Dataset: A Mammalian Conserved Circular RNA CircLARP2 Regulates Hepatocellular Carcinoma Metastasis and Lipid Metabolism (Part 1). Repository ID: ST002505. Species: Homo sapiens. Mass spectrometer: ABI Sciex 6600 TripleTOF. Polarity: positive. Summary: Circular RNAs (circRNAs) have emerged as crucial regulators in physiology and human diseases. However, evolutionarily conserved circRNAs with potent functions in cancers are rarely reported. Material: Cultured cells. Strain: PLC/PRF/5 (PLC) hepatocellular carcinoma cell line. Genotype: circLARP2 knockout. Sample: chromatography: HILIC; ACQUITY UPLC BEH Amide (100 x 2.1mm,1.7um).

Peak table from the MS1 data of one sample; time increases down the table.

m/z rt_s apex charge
715.726 530 1.0e4 -
858.877 530 8.5e3 -
780.884 531 1.1e4 -
1073.452 531 4.5e3 -
716.148 531 4.3e3 -
157.059 531 3.9e3 -
860.977 531 3.5e3 2
1075.834 531 3.1e3 -
372.155 531 2.5e3 2
252.161 531 2.3e3 -
716.302 531 2.1e3 -
715.983 531 1.2e4 -
954.072 531 1.1e4 -
858.971 531 1.1e4 -
780.706 531 1.0e4 -
781.065 531 9.6e3 -
954.410 531 7.4e3 -
1073.083 531 7.2e3 2
717.558 531 4.5e3 3
613.767 531 4.3e3 -
717.720 531 3.9e3 -
780.517 531 3.3e3 -
222.029 531 3.2e3 -
956.398 531 2.5e3 -
715.892 532 1.1e4 -
1073.207 532 7.1e3 -
716.063 532 7.1e3 -
1073.467 532 5.6e3 -
660.745 532 5.0e3 -
782.879 532 4.5e3 -
861.061 532 4.3e3 -
956.513 532 4.3e3 -
861.184 532 3.6e3 -
662.525 532 3.0e3 -
781.249 532 2.8e3 -
742.304 532 2.8e3 -
954.635 532 2.4e3 -
716.230 532 2.2e3 -
858.673 532 6.2e3 2
660.901 532 5.8e3 -
782.794 532 5.1e3 -
953.859 532 4.8e3 -
782.886 532 4.6e3 -
717.806 532 4.0e3 -
954.519 532 3.6e3 -
953.742 532 2.8e3 -
956.846 532 2.4e3 -
715.811 532 1.6e4 -
780.979 532 8.3e3 -
954.081 532 7.8e3 -
953.963 532 7.8e3 3
1073.337 532 6.5e3 -
660.977 532 5.5e3 -
662.518 532 4.9e3 -
782.700 532 4.2e3 -
780.614 532 3.9e3 -
953.846 532 3.6e3 -
859.278 532 3.0e3 -
1072.957 532 2.3e3 -
956.298 532 2.3e3 3
613.836 532 2.0e3 -
782.973 533 6.3e3 -
717.728 533 4.7e3 -
661.057 533 4.5e3 -
447.582 533 4.1e3 -
326.013 533 3.5e3 -
861.268 533 2.9e3 -
717.655 533 2.5e3 -
858.769 534 1.3e4 -
400.146 534 1.2e4 -
859.070 534 5.5e3 -
660.669 534 4.8e3 -
176.123 534 4.0e3 -
149.022 534 3.8e3 -
166.061 534 3.6e3 -
717.818 534 3.0e3 -
860.865 534 2.9e3 -
124.086 534 4.7e3 -
401.140 534 4.5e3 -
717.644 534 4.1e3 -
861.166 534 3.8e3 -
660.910 534 3.8e3 -
1076.088 534 3.2e3 -
860.874 534 3.2e3 -
405.006 534 3.0e3 -
192.031 534 2.6e3 -
340.023 534 2.3e3 -
241.029 534 2.1e3 -
447.243 534 7.9e3 -
780.791 534 7.4e3 -
660.826 534 6.8e3 -
343.645 534 4.9e3 2
296.113 534 2.8e3 -
784.696 534 2.7e3 -
670.864 534 2.3e3 -
715.642 535 6.3e3 -
858.777 535 5.9e3 -
613.691 535 2.5e3 -
1073.095 535 4.8e3 -
860.968 535 3.5e3 -
